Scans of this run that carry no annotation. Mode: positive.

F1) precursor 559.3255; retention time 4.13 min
185.166 100
213.158 54
435.273 43
322.188 34
263.144 33
228.133 24
186.167 23
181.059 19
436.287 19
360.196 18

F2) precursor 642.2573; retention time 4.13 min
501.207 100
613.330 73
501.705 53
502.206 46
613.832 44
598.827 32
213.162 28
358.137 22
613.875 21
614.349 20

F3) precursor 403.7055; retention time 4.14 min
245.115 100
247.144 38
219.148 36
217.133 33
169.096 27
318.177 13
227.104 11
316.165 11
218.137 10
246.114 8

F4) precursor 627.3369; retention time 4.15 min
213.158 100
185.165 69
521.250 60
439.732 55
155.082 55
521.760 41
440.224 40
233.131 35
261.123 31
245.126 30

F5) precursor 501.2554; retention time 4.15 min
230.112 100
155.082 23
337.220 17
213.093 12
231.110 12
233.124 11
338.234 10
196.998 9
365.234 8
375.089 7

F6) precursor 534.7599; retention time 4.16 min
492.737 100
507.756 58
322.185 56
180.063 52
435.273 51
492.810 42
181.103 39
199.070 33
150.060 32
493.246 31

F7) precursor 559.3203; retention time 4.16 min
185.166 100
213.159 59
228.135 21
435.267 20
327.211 16
417.223 15
166.092 14
211.107 14
244.090 14
216.097 13

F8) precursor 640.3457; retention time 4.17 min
613.330 100
613.833 97
598.327 79
599.332 46
150.091 41
198.108 40
216.106 35
598.844 35
293.180 34
180.099 34

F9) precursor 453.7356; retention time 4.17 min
217.082 100
245.077 48
435.270 47
322.188 33
199.071 22
359.117 19
182.045 16
436.276 12
200.140 10
305.164 9

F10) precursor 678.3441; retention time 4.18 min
219.151 100
247.146 69
199.103 33
318.179 32
248.147 29
245.122 28
227.098 26
228.123 25
606.329 20
217.134 19

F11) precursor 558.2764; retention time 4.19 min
185.166 100
213.158 62
435.230 54
435.262 47
322.191 27
244.093 24
166.081 21
435.728 20
199.078 18
183.114 16

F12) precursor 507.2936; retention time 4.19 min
360.229 100
158.117 67
507.286 49
186.109 30
305.158 28
361.232 23
175.111 19
158.092 15
305.195 13
253.171 12

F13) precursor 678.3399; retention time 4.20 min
219.151 100
247.144 82
318.178 76
596.303 20
199.109 19
217.129 18
245.130 17
319.186 16
595.958 16
360.200 16

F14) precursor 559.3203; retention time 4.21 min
185.165 100
213.160 55
322.182 30
226.082 27
435.258 26
145.051 19
244.093 18
253.164 15
435.725 14
183.111 12

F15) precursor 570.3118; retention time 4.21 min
247.141 100
217.134 98
219.148 73
473.278 67
213.157 62
197.124 59
376.225 56
464.240 50
488.268 45
318.179 37

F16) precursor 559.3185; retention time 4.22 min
185.166 100
213.158 51
435.266 23
228.136 19
322.179 19
548.350 18
327.196 15
226.077 14
263.150 14
435.232 14

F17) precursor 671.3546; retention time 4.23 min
300.192 100
173.127 64
201.123 63
219.152 55
247.141 45
634.332 38
245.131 25
183.146 18
217.135 18
199.109 17

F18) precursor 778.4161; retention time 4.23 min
421.174 100
292.134 72
169.133 72
181.096 72
155.082 53
568.325 44
197.127 41
568.842 36
778.418 28
293.124 25

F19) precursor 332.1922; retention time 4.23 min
288.202 100
201.123 59
253.166 53
305.165 36
175.118 24
322.191 21
199.184 19
155.117 14
263.139 13
156.114 11

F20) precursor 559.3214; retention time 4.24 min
185.165 100
213.159 65
435.276 20
228.134 20
322.194 20
199.068 15
327.204 14
216.099 13
186.166 12
183.115 11

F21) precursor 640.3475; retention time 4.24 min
598.827 100
598.325 91
613.330 87
613.838 81
216.120 61
198.116 54
303.174 51
180.102 46
150.093 38
599.326 37

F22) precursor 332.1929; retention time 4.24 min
288.202 100
201.123 64
305.159 37
253.165 35
322.188 27
155.115 21
185.105 17
254.169 16
175.120 13
236.883 11

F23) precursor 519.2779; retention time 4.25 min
292.129 100
181.101 66
385.218 57
421.176 55
169.138 55
155.080 48
173.129 36
217.132 33
385.719 28
326.180 25

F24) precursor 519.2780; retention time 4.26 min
292.128 100
181.095 82
169.131 55
421.172 48
385.227 46
155.085 37
326.170 28
365.683 26
182.098 25
295.151 24

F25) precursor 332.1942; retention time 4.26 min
288.205 100
201.124 59
305.163 47
253.167 33
270.196 23
175.120 20
211.149 17
322.183 13
184.093 12
322.247 12

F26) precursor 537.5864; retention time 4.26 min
537.585 100
181.095 63
292.134 41
421.190 22
270.097 19
293.150 18
531.574 18
477.222 17
156.010 16
531.264 16

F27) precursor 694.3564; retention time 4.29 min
219.153 100
247.149 67
227.099 50
217.132 36
199.104 34
318.177 31
169.106 29
186.127 28
248.148 27
231.120 25

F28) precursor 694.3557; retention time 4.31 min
219.149 100
247.146 88
318.180 40
227.107 26
199.107 19
331.159 14
227.139 13
217.129 12
578.763 12
228.102 12

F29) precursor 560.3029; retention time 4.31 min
185.165 100
213.159 72
244.092 38
216.095 25
244.129 23
214.163 22
322.185 20
509.786 20
200.137 18
453.245 18

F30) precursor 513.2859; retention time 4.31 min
245.113 100
171.146 25
472.289 21
172.148 15
167.119 15
427.991 13
342.191 13
327.212 12
399.201 11
199.145 11

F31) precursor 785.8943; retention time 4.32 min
662.847 100
677.847 79
678.353 67
663.340 66
678.850 45
337.135 43
319.129 41
180.064 40
663.401 37
279.131 33

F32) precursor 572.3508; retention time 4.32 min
473.276 100
169.135 49
197.130 49
376.221 46
279.172 33
474.274 24
360.188 24
245.133 22
217.131 20
219.148 15

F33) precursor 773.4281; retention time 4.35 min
773.425 100
339.171 29
626.388 27
311.168 24
253.157 16
452.277 14
305.155 13
407.259 12
578.599 11
175.120 10

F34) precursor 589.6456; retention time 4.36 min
244.129 100
173.129 76
155.080 47
300.199 34
245.128 33
201.127 23
147.077 18
202.122 17
452.173 15
464.914 15

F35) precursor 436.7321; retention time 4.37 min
295.685 100
313.681 86
322.192 80
183.111 39
314.184 39
145.048 29
296.185 28
338.197 26
201.122 25
240.178 23

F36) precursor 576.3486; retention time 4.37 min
229.157 100
185.167 92
213.163 41
470.775 31
169.133 27
470.273 27
230.165 24
187.106 23
404.723 22
217.152 22

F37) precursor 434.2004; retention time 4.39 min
295.689 100
183.112 88
368.127 79
354.125 75
322.185 69
313.681 66
201.119 64
211.104 44
428.198 42
414.170 42

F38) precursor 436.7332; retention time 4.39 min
295.686 100
313.685 87
175.118 67
323.188 65
201.127 64
183.108 54
322.187 54
346.122 52
401.293 47
314.184 45

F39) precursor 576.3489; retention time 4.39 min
229.153 100
185.167 76
213.158 37
155.080 26
404.725 25
470.284 20
247.144 19
230.157 16
169.129 15
183.151 14

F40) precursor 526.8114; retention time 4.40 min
404.728 100
405.234 47
356.694 33
183.153 32
390.735 29
155.089 28
391.226 26
342.246 24
405.728 24
461.781 22

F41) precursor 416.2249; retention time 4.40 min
183.112 100
322.189 52
201.124 50
350.151 27
414.193 23
393.210 23
405.664 23
253.160 23
323.175 22
406.670 20

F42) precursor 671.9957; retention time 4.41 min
188.072 100
205.096 57
183.147 31
415.244 28
146.060 25
159.089 24
211.149 23
189.073 20
212.101 19
185.110 15

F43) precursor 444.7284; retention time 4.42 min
435.272 100
199.070 75
227.067 75
322.188 49
314.676 39
341.115 35
200.142 34
228.077 23
436.273 23
288.204 22

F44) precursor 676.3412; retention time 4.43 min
263.142 100
217.131 31
360.194 30
431.232 21
209.094 20
318.179 19
213.130 19
610.809 18
245.130 18
376.160 17

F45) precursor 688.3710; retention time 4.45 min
437.204 100
169.131 96
230.113 74
409.210 53
155.082 43
338.129 37
438.212 37
568.322 34
686.402 31
685.421 29

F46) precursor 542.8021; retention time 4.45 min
263.137 100
360.196 47
197.131 30
360.225 25
298.181 23
230.115 23
169.135 23
362.197 19
185.108 17
415.882 17

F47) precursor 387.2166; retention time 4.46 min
322.187 100
294.146 47
305.162 26
253.166 24
288.202 23
175.118 20
323.191 16
181.059 15
270.194 15
185.102 15

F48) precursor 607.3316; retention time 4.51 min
230.114 100
213.156 23
365.216 20
217.129 20
185.165 15
415.205 10
337.225 10
376.232 9
460.262 9
155.081 8

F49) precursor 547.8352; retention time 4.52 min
376.211 100
432.775 45
433.251 39
231.173 35
376.714 33
169.136 30
418.760 22
376.747 22
377.215 21
211.141 16

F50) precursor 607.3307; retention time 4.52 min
230.116 100
155.079 24
365.214 21
577.409 12
231.117 11
213.086 10
414.710 10
213.167 10
217.136 10
272.135 10

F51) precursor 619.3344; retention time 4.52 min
219.149 100
247.143 69
248.150 32
230.116 30
227.111 29
217.133 26
245.123 23
171.114 22
496.781 22
495.686 22

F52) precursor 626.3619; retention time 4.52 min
191.115 100
219.112 78
201.122 51
512.311 37
227.177 23
513.323 21
512.384 21
223.151 20
147.073 16
288.207 16

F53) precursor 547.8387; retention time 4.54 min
376.213 100
376.716 63
432.758 49
231.169 31
433.255 23
418.760 23
489.800 17
377.217 15
489.293 12
327.689 11

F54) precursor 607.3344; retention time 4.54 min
230.114 100
217.131 17
185.167 13
183.155 10
365.225 10
505.431 10
261.124 9
462.176 9
398.719 8
155.081 8

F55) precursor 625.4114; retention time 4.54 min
512.315 100
201.124 73
219.110 51
271.176 37
431.389 31
197.124 30
226.086 25
219.154 24
200.142 23
512.414 23

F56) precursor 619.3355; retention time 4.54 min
247.144 100
219.147 89
460.750 50
496.267 41
217.133 38
318.179 37
199.107 35
461.244 26
245.131 24
496.758 23

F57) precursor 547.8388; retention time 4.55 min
376.215 100
376.722 42
231.174 31
432.755 25
433.263 15
169.135 14
327.691 12
377.220 10
211.140 9
433.763 8

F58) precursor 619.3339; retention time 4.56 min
247.143 100
219.150 67
460.746 46
318.189 42
461.245 41
217.138 38
199.106 30
204.137 30
227.102 30
248.140 28

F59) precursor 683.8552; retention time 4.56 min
219.148 100
247.150 89
437.206 77
318.178 50
199.103 45
338.141 42
169.133 37
245.123 32
292.140 32
409.212 30

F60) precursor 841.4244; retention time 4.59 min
260.161 100
215.101 66
187.112 60
240.096 54
243.141 50
242.152 46
735.387 39
261.151 35
734.886 34
157.092 30

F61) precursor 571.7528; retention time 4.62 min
245.110 100
354.168 41
425.210 40
246.117 26
404.739 24
229.083 18
285.138 17
223.120 16
438.687 16
393.814 15

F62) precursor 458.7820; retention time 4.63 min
229.154 100
365.198 39
372.215 14
155.119 14
230.161 14
343.722 14
175.115 13
315.125 12
299.063 12
398.842 12

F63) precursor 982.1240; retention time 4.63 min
415.236 100
188.071 27
205.099 22
416.240 21
211.144 19
159.091 17
183.146 16
212.100 13
230.111 12
185.095 8

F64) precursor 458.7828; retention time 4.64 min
229.157 100
365.194 41
288.169 28
374.926 21
233.143 20
230.167 18
425.727 16
409.219 16
342.731 15
322.119 15

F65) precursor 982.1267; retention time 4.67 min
415.233 100
205.097 31
416.239 29
188.073 28
183.148 28
211.146 15
167.080 12
212.107 10
169.098 9
185.092 8

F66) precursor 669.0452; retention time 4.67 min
473.275 100
212.102 49
188.073 48
217.137 25
205.111 24
416.237 21
415.238 20
185.088 20
206.093 19
159.088 19

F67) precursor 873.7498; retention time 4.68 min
205.100 100
415.242 96
188.073 69
212.102 56
211.141 54
416.237 43
207.106 34
183.160 26
159.090 24
419.192 23

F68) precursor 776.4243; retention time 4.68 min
245.115 100
583.334 47
169.133 36
197.130 32
725.428 28
167.117 26
230.114 25
169.099 20
212.105 19
405.733 19

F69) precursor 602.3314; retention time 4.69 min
406.708 100
371.182 97
245.187 65
407.205 42
371.687 34
272.130 32
407.714 24
480.736 23
480.262 22
261.157 21

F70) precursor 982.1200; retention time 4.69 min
415.232 100
188.069 37
205.100 36
183.149 25
416.234 23
211.145 18
212.106 12
159.093 10
534.223 10
168.118 9

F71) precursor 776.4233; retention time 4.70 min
245.114 100
197.129 22
230.120 22
331.151 19
246.117 18
395.274 17
331.179 16
169.137 15
726.443 11
218.142 10

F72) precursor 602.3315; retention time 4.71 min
406.708 100
371.189 93
407.206 45
371.689 43
245.187 38
255.109 27
272.136 26
183.126 22
227.112 17
307.156 16

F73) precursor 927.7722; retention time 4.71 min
415.235 100
205.097 39
188.073 37
416.231 28
211.145 24
183.145 23
146.059 18
207.108 17
415.301 13
157.094 13

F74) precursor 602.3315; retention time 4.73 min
371.187 100
406.709 79
245.184 51
407.204 39
371.698 20
272.136 17
315.179 17
255.112 15
183.124 15
407.703 14

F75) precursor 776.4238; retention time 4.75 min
245.114 100
583.338 23
197.128 18
169.132 15
217.137 15
725.405 15
230.115 14
725.436 12
246.114 12
726.421 9

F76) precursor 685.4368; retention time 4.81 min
211.144 100
183.146 81
245.128 70
371.186 50
324.226 49
231.169 38
217.129 26
183.122 21
455.259 16
295.166 16

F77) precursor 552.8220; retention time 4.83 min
221.095 100
193.096 82
288.211 25
215.145 19
194.103 19
258.109 15
214.153 15
152.105 14
243.135 14
401.293 13

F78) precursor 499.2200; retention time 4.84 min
405.187 100
322.183 23
334.115 23
208.973 21
390.209 16
255.056 16
483.730 16
496.325 15
458.364 14
299.069 14

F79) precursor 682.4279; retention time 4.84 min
231.171 100
185.163 72
510.805 64
406.705 61
511.306 53
567.344 48
213.158 43
441.309 40
567.842 34
211.142 32

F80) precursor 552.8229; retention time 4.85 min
193.098 100
221.091 65
194.104 35
243.134 32
288.202 31
334.182 25
514.373 18
401.315 16
215.143 15
222.089 14

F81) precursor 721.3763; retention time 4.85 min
580.335 100
255.169 89
613.828 68
322.192 66
453.238 65
227.177 58
216.100 48
613.338 47
150.092 45
581.344 44

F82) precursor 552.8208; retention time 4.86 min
193.097 100
221.093 59
334.174 48
288.207 36
194.101 26
401.296 26
514.373 25
215.135 23
289.206 23
222.090 14

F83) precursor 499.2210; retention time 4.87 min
405.193 100
435.272 22
399.191 21
405.870 15
237.029 13
399.845 13
480.217 12
464.216 11
473.705 11
386.863 11

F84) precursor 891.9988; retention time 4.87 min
421.174 100
169.131 99
181.096 89
292.127 84
342.237 69
155.081 46
197.127 37
787.403 31
211.149 29
336.196 29

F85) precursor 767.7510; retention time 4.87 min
473.275 100
326.208 68
217.134 47
229.152 41
173.129 33
474.281 31
171.152 20
327.208 15
279.169 14
195.114 13

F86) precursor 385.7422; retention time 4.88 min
199.143 100
171.151 42
195.113 33
184.136 32
298.208 32
197.125 26
217.158 20
299.228 19
181.142 18
376.233 16

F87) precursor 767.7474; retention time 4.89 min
473.277 100
326.211 88
229.155 54
474.275 38
217.134 37
201.123 27
327.211 25
245.126 24
171.153 24
173.128 23

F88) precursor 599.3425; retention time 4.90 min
473.276 100
230.108 41
197.130 36
474.286 32
169.131 28
331.170 22
296.199 21
342.174 19
411.756 16
298.165 14

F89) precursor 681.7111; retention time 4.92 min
231.168 100
169.133 40
155.080 32
185.160 30
289.118 23
245.136 21
324.238 21
280.116 20
336.202 18
473.270 18

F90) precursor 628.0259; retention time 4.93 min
231.170 100
181.096 55
169.135 48
155.082 40
292.130 37
197.131 33
183.148 27
626.301 26
421.185 23
182.096 23

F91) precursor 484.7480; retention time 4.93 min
292.125 100
181.095 69
169.137 61
421.169 54
295.149 40
440.234 35
275.108 28
265.134 27
227.105 26
422.170 24

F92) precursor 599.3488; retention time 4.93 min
473.287 100
169.133 32
230.117 26
474.285 24
331.167 23
296.199 19
197.125 19
395.274 17
376.223 16
279.167 13

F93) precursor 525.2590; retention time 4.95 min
259.109 100
307.139 66
280.114 65
422.149 54
219.107 45
501.198 39
355.150 39
377.168 34
354.063 33
169.129 32

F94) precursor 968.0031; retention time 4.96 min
473.270 100
199.109 38
967.991 36
197.129 33
217.134 31
155.079 29
181.099 28
496.319 27
474.300 24
298.179 23

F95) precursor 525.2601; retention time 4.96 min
307.130 100
369.160 99
289.114 96
259.109 89
214.094 83
156.074 78
266.108 72
431.744 71
169.135 69
280.119 69

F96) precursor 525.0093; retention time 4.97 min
307.127 100
342.147 95
169.135 82
280.112 80
334.161 80
289.119 77
358.183 75
418.205 69
231.181 68
281.126 66

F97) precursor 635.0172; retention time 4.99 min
292.127 100
181.097 60
169.131 58
421.169 48
231.174 42
147.042 37
275.115 25
404.155 22
167.080 21
275.097 21

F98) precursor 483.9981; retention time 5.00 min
292.129 100
181.097 83
169.134 52
275.106 37
445.711 32
421.178 28
369.166 27
183.151 27
227.105 25
338.135 24

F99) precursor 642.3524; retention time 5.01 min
181.097 100
292.130 97
231.170 67
169.136 59
421.179 37
275.101 28
422.158 24
147.046 19
640.335 18
167.081 17

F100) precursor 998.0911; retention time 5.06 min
169.134 100
183.152 38
250.103 36
249.160 35
197.131 34
441.298 32
258.101 32
405.206 31
534.262 30
254.147 28

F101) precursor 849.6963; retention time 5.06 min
341.187 100
244.133 47
342.188 30
211.138 25
226.120 24
183.152 21
181.095 19
365.204 19
231.119 18
341.240 17

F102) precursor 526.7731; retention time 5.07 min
166.085 100
227.100 66
219.151 58
471.242 44
326.170 38
167.086 27
217.150 26
247.134 25
217.132 21
246.139 21

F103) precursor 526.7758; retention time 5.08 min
166.087 100
217.129 57
245.130 55
219.151 47
227.104 46
471.221 35
169.099 32
199.108 27
265.156 27
247.139 26

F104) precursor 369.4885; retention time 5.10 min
357.140 100
166.085 71
343.140 57
366.143 24
318.181 19
219.148 18
271.042 16
191.025 14
247.144 14
365.150 13

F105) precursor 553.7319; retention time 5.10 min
407.665 100
408.157 62
166.085 57
357.137 29
219.154 28
422.171 28
366.139 24
265.156 24
408.695 22
421.672 21

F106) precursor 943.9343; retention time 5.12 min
169.134 100
183.149 70
197.131 63
231.170 60
155.079 57
181.092 54
211.148 52
226.120 50
441.306 50
292.126 50

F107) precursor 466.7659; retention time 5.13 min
245.183 100
339.203 89
183.148 85
410.249 79
308.771 50
442.238 45
342.188 42
229.107 40
302.827 38
347.168 38

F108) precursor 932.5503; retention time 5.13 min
470.242 100
541.275 98
339.207 92
183.146 91
229.101 72
244.129 69
410.249 69
688.365 67
688.338 63
347.161 57

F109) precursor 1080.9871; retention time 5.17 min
169.131 100
197.130 82
226.117 68
310.215 65
231.171 59
183.151 54
441.304 52
211.144 49
292.126 46
198.125 44

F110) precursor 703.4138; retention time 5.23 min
231.172 100
199.180 51
227.173 37
183.151 37
292.130 36
169.135 35
181.101 32
258.108 31
217.130 22
421.167 22

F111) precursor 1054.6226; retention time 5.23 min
169.133 100
199.180 42
197.125 40
155.081 37
292.124 36
183.147 36
441.309 32
227.179 29
647.336 27
181.097 24

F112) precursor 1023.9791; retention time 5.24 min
169.132 100
226.117 73
173.128 70
155.081 62
201.121 58
231.173 55
216.096 52
197.130 50
211.140 37
183.149 34

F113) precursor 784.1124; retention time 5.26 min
231.172 100
169.133 91
183.146 70
216.133 64
197.123 60
226.116 56
292.127 49
356.189 49
155.083 41
258.111 35

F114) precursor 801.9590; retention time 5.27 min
169.132 100
437.214 44
342.242 39
211.145 31
183.150 29
155.080 21
343.236 19
197.121 18
409.207 18
438.217 18

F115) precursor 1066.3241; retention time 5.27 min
245.114 100
197.127 33
583.331 30
230.112 27
169.133 26
173.129 24
231.171 24
195.112 23
342.182 23
211.144 20

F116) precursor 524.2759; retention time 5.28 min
245.187 100
219.083 79
339.201 66
183.148 58
171.076 52
340.210 44
410.247 40
247.076 36
411.242 32
347.165 23

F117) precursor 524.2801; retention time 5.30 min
219.079 100
339.206 76
171.076 70
410.245 63
245.185 57
247.076 49
183.150 45
344.134 22
172.076 22
228.171 18

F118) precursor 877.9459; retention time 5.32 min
877.950 100
169.131 55
155.082 44
183.149 36
393.149 30
241.080 29
365.191 29
292.127 27
296.085 27
330.144 26

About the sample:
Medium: 10% cheese curd agar
Run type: medium control
Method: Bruker compact qTOF, 90% methanol
Extract: acetonitrile
Dataset: 20200311 Pseudomonas psychrophila sp JB418 MS2
Keywords: Pseudomonas psychrophila
Repository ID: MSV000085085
